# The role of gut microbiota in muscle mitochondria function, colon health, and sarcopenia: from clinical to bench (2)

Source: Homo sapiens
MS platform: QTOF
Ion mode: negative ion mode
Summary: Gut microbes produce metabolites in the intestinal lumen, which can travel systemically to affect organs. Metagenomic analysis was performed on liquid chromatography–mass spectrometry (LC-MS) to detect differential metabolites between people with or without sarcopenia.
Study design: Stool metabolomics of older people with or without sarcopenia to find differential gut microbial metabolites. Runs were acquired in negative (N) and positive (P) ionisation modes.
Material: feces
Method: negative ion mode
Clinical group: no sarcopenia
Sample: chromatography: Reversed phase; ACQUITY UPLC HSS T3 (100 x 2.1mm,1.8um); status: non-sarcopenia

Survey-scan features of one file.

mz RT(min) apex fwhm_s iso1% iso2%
187.061 2.44 4.5e2 3 - -
119.050 2.44 3.7e2 3 - -
124.891 2.44 3.2e2 11 - -
209.046 2.45 7.5e2 6 - -
189.077 2.45 5.1e2 2 - -
431.905 2.46 1.0e3 3 - -
429.907 2.46 9.4e2 3 - -
138.020 2.46 3.1e2 5 - -
158.082 2.47 1.3e3 4 - -
247.108 2.47 8.3e2 3 - -
88.041 2.47 4.1e2 3 - -
145.862 2.47 3.6e2 6 - -
210.900 2.47 2.7e2 3 - -
99.045 2.48 6.5e2 3 - -
450.144 2.48 5.4e2 3 - -
135.046 2.48 3.9e2 4 - -
456.209 2.49 1.1e3 3 - -
983.989 2.49 2.3e2 3 - -
181.050 2.50 4.6e2 3 - -
210.041 2.51 8.2e2 10 - -
360.140 2.51 4.8e2 4 - -
294.146 2.51 4.2e2 2 - -
258.052 2.51 1.3e3 3 - -
222.077 2.51 4.4e2 5 - -
101.061 2.52 1.0e3 3 - -
622.194 2.52 6.9e2 4 - -
173.082 2.52 2.8e2 9 - -
203.832 2.53 3.0e2 6 - -
188.035 2.55 1.1e3 4 - -
453.198 2.55 4.8e2 3 - -
141.017 2.55 3.7e2 5 - -
129.056 2.56 8.4e2 20 - -
286.072 2.56 4.3e2 2 - -
94.030 2.56 7.4e2 5 - -
263.140 2.56 5.8e2 3 - -
342.166 2.56 4.4e2 2 - -
521.200 2.56 3.9e2 2 - -
221.068 2.57 6.6e2 2 - -
229.118 2.57 5.3e2 3 - -
361.096 2.57 4.1e2 3 - -
217.072 2.58 1.2e3 3 - -
114.056 2.58 4.9e2 6 - -
467.213 2.58 3.8e2 5 - -
502.186 2.59 7.9e2 7 - -
387.017 2.59 5.5e2 3 - -
335.124 2.59 4.0e2 2 - -
571.183 2.59 3.5e2 2 - -
121.029 2.59 3.2e2 4 - -
264.088 2.60 6.8e2 3 - -
365.135 2.60 6.1e2 9 - -
223.842 2.60 4.0e2 17 - -
514.892 2.60 2.3e2 2 - -
189.076 2.61 6.6e2 4 - -
209.068 2.61 5.6e2 2 - -
195.068 2.61 5.2e2 4 - -
243.896 2.61 3.5e2 20 - -
243.171 2.61 1.1e3 3 - -
239.050 2.61 3.7e2 2 - -
159.066 2.61 2.9e2 4 - -
403.171 2.62 9.0e2 5 - -
301.166 2.62 5.5e2 2 - -
434.129 2.63 4.9e2 5 - -
130.943 2.63 3.1e2 11 - -
501.182 2.65 6.9e2 5 - -
399.099 2.65 5.6e2 6 - -
245.139 2.65 3.9e2 2 - -
470.155 2.66 3.6e2 4 - -
267.091 2.67 6.9e2 3 - -
382.003 2.67 4.8e2 2 - -
276.098 2.67 3.1e2 2 - -
184.883 2.67 2.9e2 8 - -
255.936 2.67 2.5e2 4 - -
155.107 2.68 4.8e2 2 - -
167.071 2.68 4.3e2 3 - -
232.975 2.68 3.6e2 10 - -
195.933 2.68 3.0e2 9 - -
320.134 2.69 5.2e2 3 - -
319.925 2.69 3.8e2 2 - -
325.007 2.70 5.8e2 3 - -
239.102 2.70 5.6e2 3 - -
361.095 2.70 4.2e2 3 - -
117.020 2.70 4.0e2 29 - -
261.128 2.70 3.8e2 4 - -
288.018 2.70 3.4e2 2 - -
169.077 2.70 1.2e3 5 - -
293.150 2.70 8.4e2 4 - -
187.861 2.70 6.1e2 144 - -
358.124 2.70 4.2e2 2 - -
316.094 2.70 3.6e2 2 - -
331.106 2.71 9.9e2 3 - -
211.108 2.71 6.7e2 2 - -
259.072 2.71 6.1e2 5 - -
215.084 2.71 4.9e2 5 - -
435.186 2.71 3.9e2 3 - -
384.934 2.71 3.7e2 31 - -
145.051 2.72 7.7e2 3 - -
357.214 2.72 5.8e2 3 - -
317.111 2.72 4.8e2 3 - -
101.061 2.72 3.4e2 2 - -
955.967 2.73 3.6e2 3 - -
286.177 2.73 3.5e2 3 - -
216.087 2.73 3.4e2 3 - -
1036.991 2.73 2.3e2 6 - -
287.160 2.74 6.6e2 3 - -
318.118 2.74 4.8e2 2 - -
554.291 2.74 4.2e2 5 - -
391.571 2.74 3.9e2 6 - -
784.148 2.75 4.6e2 12 - -
201.889 2.75 3.7e2 19 - -
215.998 2.75 3.0e2 3 - -
197.903 2.75 2.6e2 4 - -
196.062 2.75 1.2e3 3 - -
94.030 2.76 1.4e3 3 - -
203.093 2.76 4.9e2 12 - -
983.990 2.76 2.6e2 8 - -
458.177 2.77 4.6e2 3 - -
257.060 2.78 4.0e2 2 - -
509.271 2.78 3.1e2 3 - -
340.117 2.79 1.0e3 3 - -
137.061 2.79 7.2e2 2 - -
313.098 2.79 4.6e2 2 - -
342.167 2.79 4.3e2 5 - -
387.139 2.79 3.7e2 6 - -
277.123 2.80 5.1e2 2 - -
347.124 2.80 4.7e2 2 - -
181.050 2.80 3.6e2 2 - -
365.135 2.80 5.1e2 5 - -
343.198 2.81 8.8e2 4 - -
194.045 2.81 7.7e2 3 - -
223.064 2.81 6.3e2 5 - -
229.100 2.81 3.2e2 2 - -
199.098 2.82 1.4e3 4 - -
121.029 2.82 1.1e3 6 - -
208.062 2.82 7.9e2 3 - -
273.088 2.82 3.6e2 2 - -
59.015 2.82 3.6e2 29 - -
145.051 2.83 1.4e3 3 - -
316.187 2.83 1.2e3 3 - -
101.061 2.83 7.7e2 2 - -
436.183 2.83 7.6e2 4 - -
213.076 2.83 4.5e2 3 - -
440.181 2.83 3.9e2 4 - -
189.858 2.83 3.2e2 15 - -
379.180 2.83 3.1e2 2 - -
185.083 2.83 3.0e2 12 - -
197.903 2.83 2.9e2 7 - -
224.057 2.84 6.9e2 3 - -
165.020 2.84 6.6e2 5 - -
211.028 2.84 3.6e2 3 - -
201.113 2.84 3.1e2 6 - -
245.093 2.85 9.3e2 4 - -
300.192 2.85 5.8e2 5 - -
358.197 2.86 1.0e3 5 - -
285.090 2.86 1.0e3 3 - -
145.862 2.86 4.0e2 39 - -
393.894 2.86 3.2e2 9 - -
232.975 2.86 2.8e2 3 - -
514.892 2.86 2.8e2 6 - -
286.176 2.87 4.8e2 3 - -
243.124 2.87 2.8e2 6 - -
257.102 2.88 1.1e3 4 - -
345.148 2.89 7.3e2 2 - -
321.144 2.89 3.9e2 3 - -
233.086 2.89 3.4e2 3 - -
504.176 2.90 1.1e3 4 33 -
103.920 2.90 7.6e2 91 - -
223.843 2.90 5.2e2 50 - -
170.884 2.90 5.5e2 83 - -
184.885 2.90 3.0e2 5 - -
473.224 2.91 6.6e2 4 - -
356.125 2.91 4.5e2 2 - -
232.120 2.92 6.5e2 2 - -
171.093 2.92 3.7e2 2 - -
243.897 2.92 3.3e2 8 - -
232.975 2.92 2.7e2 2 - -
222.077 2.94 9.2e2 3 - -
455.096 2.94 5.9e2 8 - -
396.175 2.94 3.7e2 2 - -
261.124 2.94 3.6e2 3 - -
198.988 2.94 3.4e2 5 - -
301.176 2.95 5.6e2 2 - -
154.998 2.95 4.6e2 5 - -
573.199 2.95 4.1e2 2 - -
663.221 2.95 4.0e2 3 - -
162.056 2.95 1.0e3 3 - -
479.113 2.95 6.1e2 3 - -
523.217 2.95 5.1e2 3 - -
416.118 2.95 4.1e2 2 - -
452.094 2.95 3.1e2 2 - -
363.942 2.95 2.2e2 2 - -
270.098 2.96 4.3e2 2 - -
217.851 2.96 3.4e2 9 - -
393.893 2.96 3.2e2 3 - -
279.860 2.97 4.3e2 3 - -
187.098 2.97 4.3e2 50 - -
158.847 2.97 3.3e2 12 - -
119.018 2.98 8.6e2 3 - -
299.123 2.98 5.6e2 3 - -
281.855 2.98 4.5e2 3 - -
201.077 2.98 4.1e2 2 - -
201.113 2.99 3.2e2 2 - -
403.934 3.02 4.3e2 3 - -
204.030 3.02 3.6e2 2 - -
285.134 3.03 1.2e3 2 - -
160.041 3.03 1.0e3 3 - -
268.060 3.03 9.3e2 4 - -
347.918 3.03 7.7e2 4 - -
303.032 3.03 7.6e2 3 - -
233.085 3.03 6.6e2 2 - -
265.084 3.03 5.9e2 2 - -
241.040 3.03 5.6e2 3 - -
82.071 3.03 5.0e2 2 - -
341.071 3.03 4.9e2 2 - -
389.153 3.03 4.2e2 2 - -
261.089 3.04 1.2e3 4 - -
385.955 3.04 7.5e2 3 - -
203.092 3.04 6.3e2 2 - -
387.951 3.04 5.8e2 2 - -
314.001 3.04 3.4e2 2 - -
97.961 3.04 3.4e2 5 - -
327.955 3.05 3.5e2 2 - -
344.182 3.05 9.3e2 3 - -
255.124 3.05 6.2e2 3 - -
361.096 3.06 7.8e2 5 - -
243.124 3.06 4.7e2 9 - -
347.116 3.06 3.4e2 4 - -
473.224 3.06 3.3e2 4 - -
514.891 3.06 2.4e2 7 - -
633.202 3.07 1.2e3 5 29 -
185.108 3.07 6.4e2 3 - -
363.118 3.07 4.5e2 2 - -
273.124 3.09 1.4e3 3 - -
245.034 3.09 8.3e2 3 - -
97.066 3.09 6.3e2 3 - -
437.155 3.09 4.8e2 9 - -
169.049 3.09 3.9e2 2 - -
203.832 3.09 3.9e2 10 - -
301.176 3.10 7.5e2 3 - -
277.155 3.10 5.6e2 3 - -
158.082 3.10 5.4e2 2 - -
313.878 3.11 7.5e2 2 - -
107.051 3.11 5.1e2 4 - -
109.030 3.11 5.0e2 3 - -
237.124 3.11 3.9e2 2 - -
397.186 3.12 1.0e3 3 - -
311.881 3.12 6.7e2 2 - -
224.826 3.13 5.1e2 165 - -
475.087 3.14 1.2e3 10 29 -
477.102 3.14 5.4e2 19 - -
243.896 3.15 3.5e2 9 - -
215.092 3.15 3.3e2 8 - -
111.082 3.15 5.2e2 2 - -
438.126 3.16 1.0e3 3 - -
411.107 3.16 9.4e2 3 - -
255.088 3.16 7.9e2 3 - -
227.128 3.16 4.1e2 3 - -
217.851 3.16 3.6e2 5 - -
375.130 3.17 9.3e2 3 - -
283.082 3.18 7.2e2 3 - -
220.061 3.20 8.2e2 7 - -
625.175 3.20 7.3e2 2 - -
311.116 3.20 5.6e2 3 - -
301.173 3.20 4.6e2 2 - -
97.960 3.20 2.9e2 5 - -
741.201 3.20 2.4e2 2 - -
172.098 3.20 8.0e2 4 - -
287.103 3.20 7.9e2 3 - -
243.123 3.20 3.1e2 4 - -
347.124 3.22 5.1e2 5 - -
255.123 3.22 4.3e2 3 - -
189.858 3.22 3.7e2 16 - -
236.056 3.23 3.9e2 2 - -
281.107 3.24 1.0e3 3 - -
623.160 3.24 8.6e2 3 - -
428.076 3.24 5.7e2 2 - -
231.069 3.25 1.2e3 3 - -
405.120 3.25 8.3e2 3 - -
343.129 3.25 7.2e2 3 - -
367.173 3.25 7.1e2 2 - -
383.143 3.25 5.8e2 2 - -
437.053 3.25 3.7e2 2 - -
506.023 3.25 3.4e2 2 - -
1036.991 3.25 2.5e2 6 - -
370.147 3.25 9.1e2 2 - -
482.224 3.25 8.3e2 6 - -
363.941 3.25 3.4e2 3 - -
333.132 3.26 2.9e2 2 - -
514.891 3.26 2.7e2 3 - -
143.071 3.27 1.2e3 48 - -
357.214 3.27 6.7e2 4 - -
197.118 3.27 5.4e2 2 - -
158.082 3.27 5.1e2 2 - -
407.101 3.27 3.2e2 2 - -
203.093 3.28 5.2e2 2 - -
371.229 3.28 3.8e2 4 - -
610.231 3.28 3.4e2 5 - -
137.061 3.29 6.5e2 4 - -
243.081 3.29 4.1e2 2 - -
199.097 3.31 5.6e2 18 - -
335.077 3.31 3.7e2 2 - -
217.851 3.31 3.2e2 3 - -
239.091 3.31 3.2e2 3 - -
177.845 3.32 5.0e2 49 - -
300.192 3.32 4.6e2 2 - -
165.913 3.33 3.9e2 14 - -
243.897 3.33 3.9e2 15 - -
705.232 3.34 9.6e2 2 - -
227.128 3.34 8.4e2 5 - -
307.086 3.34 9.4e2 4 - -
115.077 3.34 8.3e2 3 - -
572.342 3.34 5.5e2 2 - -
403.075 3.35 1.1e3 6 - -
569.367 3.35 6.1e2 2 - -
165.020 3.35 4.4e2 17 - -
222.077 3.35 4.3e2 4 - -
393.893 3.35 3.8e2 5 - -
401.154 3.35 3.6e2 7 - -
277.155 3.36 1.1e3 4 - -
313.878 3.36 8.2e2 3 - -
121.029 3.36 8.1e2 3 - -
206.082 3.36 7.6e2 3 - -
311.881 3.36 7.2e2 3 - -
391.137 3.36 6.8e2 2 - -
139.041 3.36 6.3e2 2 - -
295.086 3.36 5.2e2 4 - -
379.139 3.36 4.9e2 2 - -
345.107 3.37 7.1e2 2 - -
317.139 3.37 6.9e2 3 - -
222.831 3.37 6.1e2 31 - -
330.203 3.37 6.1e2 10 - -
388.001 3.37 5.3e2 2 - -
257.130 3.37 4.8e2 2 - -
401.240 3.37 4.7e2 4 - -
203.129 3.37 3.1e2 2 - -
243.124 3.38 4.5e2 6 - -
221.045 3.39 1.3e3 3 - -
239.095 3.39 7.9e2 3 - -
133.066 3.39 7.0e2 2 - -
362.143 3.39 5.1e2 2 - -
88.041 3.39 4.9e2 2 - -
299.149 3.40 1.0e3 3 - -
459.999 3.40 7.0e2 2 - -
372.213 3.41 1.1e3 4 - -
314.208 3.41 5.5e2 2 - -
458.001 3.41 5.3e2 2 - -
245.895 3.41 2.6e2 5 - -
239.059 3.42 1.3e3 3 - -
300.192 3.42 4.3e2 2 - -
193.816 3.42 2.9e2 6 - -
301.118 3.43 4.3e2 2 - -
514.893 3.43 2.8e2 4 - -
131.071 3.44 1.1e3 3 - -
955.968 3.44 3.4e2 14 - -
427.164 3.44 2.7e2 4 - -
331.118 3.44 1.1e3 3 - -
230.140 3.45 9.1e2 3 - -
345.098 3.45 4.6e2 3 - -
173.082 3.45 3.3e2 7 - -
166.866 3.45 2.7e2 5 - -
209.085 3.46 7.1e2 3 - -
185.038 3.47 4.8e2 10 - -
343.083 3.47 3.7e2 2 - -
185.082 3.47 2.9e2 5 - -
313.083 3.48 7.6e2 3 - -
388.001 3.48 6.7e2 3 - -
565.227 3.48 6.3e2 3 - -
458.177 3.48 3.8e2 2 - -
361.093 3.48 3.2e2 2 - -
217.852 3.48 2.9e2 4 - -
181.839 3.48 2.7e2 4 - -
247.118 3.49 1.2e3 4 - -
309.100 3.49 8.1e2 11 - -
135.009 3.49 6.3e2 3 - -
359.020 3.49 5.3e2 4 - -
80.966 3.49 4.3e2 8 - -
382.022 3.49 4.2e2 4 - -
117.020 3.49 4.0e2 32 - -
145.862 3.49 3.9e2 15 - -
456.986 3.49 3.7e2 2 - -
422.015 3.49 5.0e2 3 - -
315.108 3.49 4.8e2 4 - -
315.086 3.49 3.3e2 3 - -
544.243 3.50 1.3e3 3 33 -
288.087 3.50 1.0e3 3 - -
391.096 3.50 8.9e2 3 - -
407.091 3.50 5.8e2 2 - -
214.109 3.50 3.0e2 2 - -
1036.991 3.50 2.6e2 4 - -
171.102 3.50 2.4e2 3 - -
373.176 3.51 7.1e2 3 - -
586.320 3.51 3.2e2 2 - -
403.964 3.52 1.4e3 2 - -
371.217 3.52 7.4e2 2 - -
328.098 3.52 4.7e2 2 - -
407.959 3.52 4.7e2 2 - -
232.059 3.52 4.0e2 4 - -
225.113 3.53 1.4e3 5 - -
369.985 3.53 1.3e3 3 - -
265.106 3.53 1.1e3 3 - -
404.082 3.53 8.5e2 3 - -
